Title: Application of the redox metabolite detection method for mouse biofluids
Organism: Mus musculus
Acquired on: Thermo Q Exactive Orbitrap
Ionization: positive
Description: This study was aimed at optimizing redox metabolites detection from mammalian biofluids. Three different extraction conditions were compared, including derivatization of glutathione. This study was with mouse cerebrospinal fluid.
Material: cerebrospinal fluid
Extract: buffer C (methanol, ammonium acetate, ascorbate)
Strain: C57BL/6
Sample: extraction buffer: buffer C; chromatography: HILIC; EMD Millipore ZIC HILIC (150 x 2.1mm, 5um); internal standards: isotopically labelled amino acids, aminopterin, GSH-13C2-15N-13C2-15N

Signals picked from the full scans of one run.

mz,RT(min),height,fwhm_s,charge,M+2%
371.101,1.82,7.1e4,14,-,-
628.193,1.82,6.5e4,12,1,-
776.230,1.82,5.1e4,9,-,-
703.212,1.82,4.2e4,9,-,-
305.171,1.82,3.0e4,39,-,-
554.175,1.85,4.9e4,14,-,-
391.073,1.85,4.5e4,6,-,-
118.086,1.85,2.7e4,15,-,-
223.063,1.87,6.2e4,21,-,-
139.018,1.87,4.3e4,27,-,-
389.111,1.87,3.0e4,8,-,-
251.046,1.87,3.0e4,26,-,-
369.351,1.87,2.7e4,35,-,-
118.065,1.87,2.2e4,17,-,-
505.411,1.90,7.2e4,12,-,-
465.343,1.90,5.2e4,11,-,-
297.082,1.90,4.9e4,15,-,-
494.206,1.90,3.6e4,6,-,-
535.265,1.90,2.9e4,15,-,-
517.388,1.90,2.5e4,15,-,-
172.097,1.90,2.4e4,23,-,-
372.065,1.93,8.1e4,214,-,-
758.220,1.93,7.2e4,27,1,55
423.259,1.93,3.9e4,6,-,-
322.909,1.93,2.8e4,23,-,-
74.102,1.93,2.8e4,20,-,-
417.376,1.93,2.7e4,42,-,-
277.237,1.93,2.7e4,8,-,-
448.350,1.95,3.0e4,29,-,-
226.097,1.95,2.6e4,24,-,-
188.129,1.95,2.5e4,23,-,-
362.210,1.95,2.5e4,14,-,-
177.055,1.98,5.4e4,12,-,-
376.233,1.98,4.7e4,14,-,-
811.755,1.98,3.2e4,51,-,-
153.127,1.98,3.0e4,75,-,-
195.138,1.98,2.8e4,6,-,-
294.263,2.00,4.0e4,12,-,-
832.239,2.00,3.7e4,48,-,-
539.163,2.00,3.1e4,17,-,-
376.059,2.00,3.0e4,9,-,-
319.284,2.00,2.9e4,71,-,-
172.141,2.00,2.7e4,18,-,-
233.174,2.03,5.7e4,15,-,-
249.206,2.03,5.0e4,9,-,-
270.242,2.03,4.5e4,8,-,-
364.136,2.03,4.0e4,100,-,-
200.201,2.03,3.6e4,23,-,-
220.199,2.03,3.2e4,9,-,-
444.404,2.03,2.6e4,14,-,-
348.201,2.05,5.9e4,15,-,-
284.221,2.05,4.3e4,11,-,-
189.148,2.05,4.2e4,72,-,-
360.237,2.05,3.6e4,14,-,-
193.122,2.05,3.1e4,56,-,-
926.813,2.05,3.1e4,9,-,-
301.284,2.08,7.9e4,9,-,-
123.080,2.08,7.1e4,27,-,-
175.148,2.08,6.3e4,24,-,-
280.175,2.08,6.3e4,11,-,-
309.226,2.08,6.0e4,39,-,-
308.206,2.08,5.2e4,14,-,-
155.047,2.08,4.9e4,9,-,-
181.122,2.08,3.6e4,38,-,-
272.222,2.08,3.6e4,8,-,-
254.211,2.08,3.6e4,11,-,-
239.127,2.08,3.1e4,18,-,-
168.138,2.08,3.1e4,36,-,-
275.148,2.08,2.7e4,6,-,-
263.148,2.10,5.3e4,8,-,-
314.196,2.10,4.3e4,9,-,-
242.211,2.10,3.6e4,9,-,-
221.138,2.10,3.5e4,8,-,-
99.055,2.10,2.8e4,20,-,-
183.138,2.13,4.4e4,30,-,-
197.154,2.13,4.3e4,35,-,-
231.123,2.13,3.7e4,14,-,-
234.134,2.13,3.3e4,9,-,-
169.086,2.13,3.1e4,18,-,-
853.801,2.13,3.0e4,121,-,-
833.239,2.13,2.6e4,17,-,-
186.149,2.15,6.3e4,41,-,-
254.075,2.15,4.4e4,6,-,-
240.196,2.15,3.9e4,14,-,-
238.001,2.18,6.7e4,11,-,-
272.258,2.18,4.5e4,27,-,-
175.096,2.18,4.2e4,8,-,-
608.384,2.18,4.1e4,6,-,-
179.143,2.18,2.8e4,21,-,-
483.408,2.20,5.4e4,29,-,-
241.093,2.20,5.3e4,11,-,-
127.075,2.20,4.7e4,15,-,-
588.446,2.20,4.7e4,51,-,-
352.232,2.20,4.6e4,9,-,-
613.350,2.20,4.6e4,11,-,-
251.046,2.20,3.5e4,214,-,-
242.175,2.20,3.5e4,18,-,-
115.123,2.20,3.5e4,11,-,-
740.674,2.20,3.5e4,6,-,-
198.149,2.20,3.3e4,11,-,-
164.107,2.20,3.2e4,14,-,-
257.222,2.20,3.0e4,9,-,-
111.117,2.20,3.0e4,14,-,-
564.358,2.23,7.9e4,14,-,-
222.086,2.23,6.1e4,14,-,-
238.119,2.23,5.0e4,9,-,-
183.101,2.23,5.0e4,33,-,-
234.148,2.23,4.9e4,6,-,-
115.075,2.23,4.9e4,32,-,-
140.118,2.23,4.5e4,57,-,-
139.075,2.23,4.1e4,20,-,-
614.482,2.23,3.9e4,139,-,-
181.158,2.23,3.4e4,8,-,-
280.104,2.23,3.1e4,15,-,-
199.217,2.23,3.1e4,17,-,-
406.279,2.23,3.0e4,20,-,-
278.268,2.23,3.0e4,9,-,-
79.021,2.23,2.6e4,17,-,-
317.279,2.25,7.6e4,8,-,-
308.170,2.25,5.8e4,9,-,-
217.191,2.25,4.3e4,21,-,-
337.143,2.25,3.9e4,47,-,-
116.062,2.25,3.7e4,9,-,-
224.175,2.25,3.6e4,12,-,-
125.096,2.25,3.4e4,98,-,-
224.101,2.28,5.3e4,8,-,-
244.227,2.28,5.0e4,15,-,-
98.984,2.28,4.9e4,143,-,-
286.164,2.28,4.6e4,14,-,-
169.122,2.28,4.1e4,327,-,-
141.010,2.28,3.9e4,11,-,-
417.039,2.28,3.9e4,36,-,-
752.513,2.28,3.1e4,15,-,-
226.069,2.30,7.8e4,9,-,-
165.010,2.30,6.5e4,14,-,-
109.101,2.30,6.1e4,27,-,-
236.083,2.30,6.0e4,14,-,-
400.305,2.30,4.5e4,104,-,-
556.441,2.30,4.4e4,116,-,-
229.235,2.30,4.4e4,11,-,-
416.285,2.33,7.2e4,8,-,-
343.295,2.33,7.2e4,12,-,-
165.046,2.33,5.7e4,12,-,-
334.337,2.33,5.1e4,48,-,-
268.073,2.33,5.0e4,8,-,-
122.096,2.33,4.8e4,14,-,-
179.091,2.33,4.8e4,6,-,-
449.293,2.33,4.5e4,142,-,-
128.062,2.33,4.4e4,11,-,-
722.473,2.33,4.0e4,9,-,-
821.740,2.33,4.0e4,9,-,-
354.123,2.33,3.9e4,193,-,-
227.078,2.33,3.8e4,6,-,-
102.055,2.33,3.5e4,23,-,-
242.284,2.33,2.5e4,11,-,-
130.086,2.35,6.8e4,12,-,-
275.232,2.35,6.4e4,9,-,-
208.070,2.35,5.3e4,11,-,-
436.303,2.35,3.1e4,15,-,-
280.175,2.35,2.7e4,12,-,-
252.159,2.35,2.7e4,12,-,-
372.258,2.38,7.0e4,6,-,-
327.201,2.38,5.8e4,8,-,-
768.704,2.38,3.2e4,12,-,-
158.117,2.40,6.7e4,15,-,-
238.063,2.40,4.7e4,47,-,-
333.299,2.40,3.4e4,53,-,-
270.217,2.43,7.4e4,9,-,-
74.114,2.43,4.6e4,35,-,-
155.118,2.43,4.2e4,51,-,-
140.107,2.43,4.1e4,11,-,-
227.211,2.43,4.0e4,6,-,-
165.028,2.43,4.0e4,21,-,-
237.169,2.43,3.8e4,66,-,-
358.979,2.43,3.6e4,60,-,-
306.300,2.43,3.6e4,190,-,-
319.284,2.43,3.3e4,20,-,-
654.564,2.43,2.8e4,14,-,-
181.079,2.45,7.4e4,9,-,-
270.089,2.45,6.3e4,6,-,-
256.109,2.45,5.5e4,11,-,-
285.200,2.45,4.2e4,24,-,-
185.117,2.45,3.9e4,9,-,-
153.127,2.45,2.6e4,17,-,-
117.102,2.48,6.3e4,32,-,-
240.142,2.48,5.7e4,24,-,-
74.100,2.48,4.2e4,6,-,-
337.248,2.48,3.4e4,8,-,-
186.112,2.48,3.1e4,9,-,-
410.186,2.48,2.7e4,12,-,-
181.041,2.48,2.6e4,8,-,-
211.070,2.53,4.5e4,17,-,-
274.910,2.53,4.1e4,41,-,-
117.070,2.53,3.6e4,12,-,-
220.177,2.53,3.3e4,39,-,-
121.101,2.53,2.6e4,14,-,-
240.062,2.55,7.9e4,14,-,-
322.909,2.55,4.1e4,103,-,-
280.104,2.55,3.9e4,110,-,-
131.085,2.55,3.3e4,9,-,-
223.063,2.55,2.7e4,15,-,-
115.054,2.58,7.1e4,33,-,-
138.994,2.58,6.7e4,20,-,-
153.028,2.58,6.1e4,12,-,-
293.222,2.58,4.5e4,23,-,-
219.095,2.58,4.2e4,14,-,-
179.026,2.58,3.9e4,17,-,-
162.099,2.58,3.9e4,24,-,-
208.191,2.58,3.9e4,386,-,-
422.383,2.58,3.8e4,56,-,-
141.070,2.58,3.7e4,8,-,-
125.096,2.58,3.2e4,250,-,-
111.044,2.58,2.9e4,9,-,-
139.075,2.58,2.8e4,12,-,-
177.112,2.60,7.2e4,18,-,-
400.253,2.60,6.2e4,21,-,-
142.078,2.60,5.1e4,15,-,-
305.303,2.60,5.0e4,48,-,-
614.482,2.60,4.9e4,115,-,-
236.083,2.60,4.3e4,14,-,-
270.315,2.60,4.3e4,66,-,-
116.062,2.60,4.2e4,9,-,-
142.086,2.60,3.8e4,12,-,-
665.465,2.60,3.7e4,20,-,-
291.252,2.60,3.7e4,17,-,-
222.109,2.60,3.6e4,9,-,-
277.237,2.60,3.5e4,75,-,-
72.081,2.60,3.4e4,107,-,-
246.206,2.60,3.3e4,23,-,-
174.112,2.60,3.0e4,35,-,-
120.044,2.60,2.9e4,14,-,-
158.190,2.60,2.8e4,8,-,-
266.914,2.63,3.9e4,75,-,-
287.221,2.63,3.7e4,112,-,-
124.039,2.63,3.2e4,78,-,-
115.075,2.63,3.0e4,104,-,-
759.219,2.65,3.4e4,27,-,-
780.705,2.65,2.4e4,32,-,-
198.052,2.68,8.2e4,12,-,-
254.115,2.68,7.7e4,14,-,-
601.522,2.68,3.9e4,152,-,-
172.097,2.70,5.2e4,26,-,-
252.078,2.70,4.6e4,23,-,-
222.052,2.70,4.5e4,9,-,-
149.071,2.70,3.9e4,11,-,-
766.689,2.70,3.5e4,42,-,-
616.477,2.70,3.2e4,100,-,-
138.091,2.73,4.2e4,47,-,-
811.755,2.75,2.6e4,15,-,-
126.055,2.78,3.2e4,11,-,-
123.080,2.78,3.1e4,27,-,-
795.724,2.78,3.0e4,121,-,-
285.200,2.78,2.9e4,59,-,-
738.659,2.78,2.9e4,41,-,-
863.786,2.78,2.8e4,12,-,-
907.847,2.78,2.6e4,39,-,-
160.181,2.78,2.6e4,9,-,-
256.073,2.80,7.7e4,41,-,-
309.217,2.80,6.9e4,18,-,-
482.272,2.80,2.9e4,9,-,-
535.264,2.80,2.8e4,9,-,-
133.076,2.80,2.4e4,12,-,-
185.201,2.80,2.1e4,18,-,-
133.086,2.83,5.2e4,33,-,-
792.705,2.83,3.0e4,26,-,-
337.143,2.83,2.7e4,21,-,-
225.196,2.83,2.3e4,8,-,-
206.139,2.85,3.7e4,30,-,-
202.144,2.85,2.5e4,18,-,-
118.068,2.85,2.4e4,38,-,-
116.016,2.88,7.9e4,12,-,-
152.071,2.91,4.1e4,18,-,-
217.107,2.91,3.7e4,33,-,-
445.119,2.91,2.7e4,8,-,-
362.369,2.91,2.2e4,14,-,-
852.797,2.93,5.3e4,149,-,-
768.704,2.93,3.8e4,158,-,-
360.977,2.93,2.6e4,26,-,-
304.899,2.93,2.6e4,20,-,-
79.021,2.93,2.5e4,14,-,-
411.179,2.93,2.5e4,24,-,-
308.279,2.96,4.4e4,198,-,-
740.674,2.96,3.3e4,137,-,-
185.117,2.96,3.3e4,47,-,-
74.060,2.96,3.3e4,44,-,-
496.420,2.96,3.3e4,48,-,-
120.044,2.96,2.6e4,23,-,-
183.101,2.96,2.3e4,14,-,-
137.096,2.96,2.1e4,8,-,-
782.720,2.98,2.9e4,33,-,-
821.739,2.98,2.6e4,20,-,-
111.055,3.01,3.9e4,44,-,-
471.104,3.01,3.8e4,152,-,-
116.071,3.01,3.3e4,26,-,-
220.182,3.01,3.3e4,83,-,-
186.196,3.01,3.2e4,29,-,-
346.310,3.01,2.9e4,32,-,-
295.201,3.01,2.9e4,26,-,-
369.351,3.01,2.8e4,6,-,-
444.404,3.01,2.8e4,18,-,-
125.107,3.01,2.5e4,9,-,-
122.060,3.01,2.3e4,21,-,-
432.387,3.01,2.3e4,18,-,-
304.205,3.01,2.2e4,18,-,-
170.165,3.01,2.0e4,8,-,-
417.039,3.03,5.4e4,20,-,-
489.359,3.03,4.3e4,143,-,-
103.956,3.03,2.9e4,51,-,-
252.159,3.03,2.8e4,24,-,-
890.813,3.03,2.5e4,23,-,-
535.264,3.03,2.3e4,12,-,-
332.005,3.03,2.1e4,9,-,-
289.055,3.06,3.5e4,17,-,-
809.739,3.06,3.2e4,17,-,-
145.985,3.06,2.1e4,24,-,-
122.096,3.08,2.5e4,15,-,-
405.299,3.08,2.5e4,11,-,-
102.055,3.13,3.4e4,65,-,-
797.740,3.13,3.2e4,116,-,-
127.050,3.13,2.4e4,17,-,-
358.979,3.16,5.0e4,38,-,-
149.013,3.16,4.6e4,44,-,-
118.086,3.16,3.4e4,42,-,-
317.149,3.16,2.9e4,30,-,-
137.071,3.16,2.7e4,15,-,-
229.086,3.16,2.4e4,9,-,-
118.065,3.16,2.3e4,17,-,-
79.021,3.16,2.2e4,18,-,-
233.185,3.18,7.5e4,14,-,-
455.178,3.18,7.0e4,24,-,-
265.190,3.18,5.9e4,26,-,-
251.175,3.18,5.1e4,27,-,-
180.159,3.18,2.4e4,9,-,-
200.201,3.18,2.3e4,12,-,-
180.102,3.21,2.1e4,11,-,-
124.112,3.23,2.9e4,18,-,-
144.065,3.23,2.7e4,54,-,-
168.138,3.23,2.2e4,14,-,-
154.050,3.26,7.4e4,15,-,-
162.099,3.26,3.5e4,63,-,-
160.120,3.26,2.3e4,27,-,-
279.206,3.28,8.0e4,21,-,-
223.117,3.28,6.0e4,15,-,-
136.039,3.28,4.4e4,9,-,-
160.181,3.28,3.5e4,27,-,-
274.910,3.28,3.4e4,48,-,-
657.584,3.28,3.0e4,71,-,-
225.196,3.28,2.8e4,42,-,-
90.091,3.28,2.6e4,20,-,-
128.071,3.28,2.4e4,51,-,-
280.162,3.28,2.4e4,11,-,-
247.226,3.28,2.3e4,21,-,-
461.272,3.28,2.1e4,17,-,-
181.122,3.28,1.9e4,23,-,-
245.099,3.31,4.4e4,12,-,-
417.376,3.31,2.5e4,36,-,-
99.055,3.33,2.6e4,26,-,-
192.086,3.36,8.1e4,15,-,-
177.055,3.36,3.0e4,59,-,-
74.099,3.38,7.1e4,39,-,-
141.066,3.38,3.5e4,23,-,-
809.739,3.38,2.5e4,12,-,-
120.044,3.38,2.5e4,20,-,-
148.097,3.38,2.3e4,14,-,-
212.149,3.38,2.2e4,38,-,-
313.248,3.38,2.1e4,9,-,-
246.169,3.38,2.1e4,11,-,-
535.265,3.41,3.1e4,11,-,-
183.102,3.41,2.5e4,35,-,-
175.112,3.41,1.8e4,14,-,-
123.080,3.43,2.5e4,38,-,-
329.159,3.43,2.0e4,18,-,-
180.044,3.46,2.6e4,11,-,-
234.134,3.46,2.3e4,20,-,-
278.247,3.46,2.1e4,17,-,-
411.179,3.46,2.1e4,15,-,-
182.165,3.46,2.0e4,15,-,-
131.107,3.46,1.9e4,11,-,-
834.752,3.48,4.4e4,91,-,-
334.338,3.48,3.7e4,161,-,-
126.055,3.48,3.4e4,94,-,-
685.615,3.48,2.9e4,113,-,-
759.220,3.48,2.7e4,63,-,-
202.921,3.48,2.5e4,24,-,-
872.767,3.48,2.1e4,14,-,-
417.376,3.51,2.8e4,30,-,-
198.112,3.51,2.7e4,32,-,-
332.005,3.51,2.4e4,15,-,-
445.119,3.51,2.4e4,51,-,-
91.054,3.51,2.3e4,84,-,-
116.071,3.53,4.5e4,26,-,-
686.199,3.53,2.2e4,32,-,-
200.201,3.53,1.8e4,15,-,-
122.060,3.56,2.3e4,35,-,-
521.381,3.56,2.1e4,18,-,-
140.118,3.58,4.2e4,184,-,-
600.467,3.58,2.9e4,18,-,-
100.039,3.58,2.6e4,17,-,-
422.337,3.61,4.1e4,143,-,-
825.771,3.61,3.7e4,127,-,-
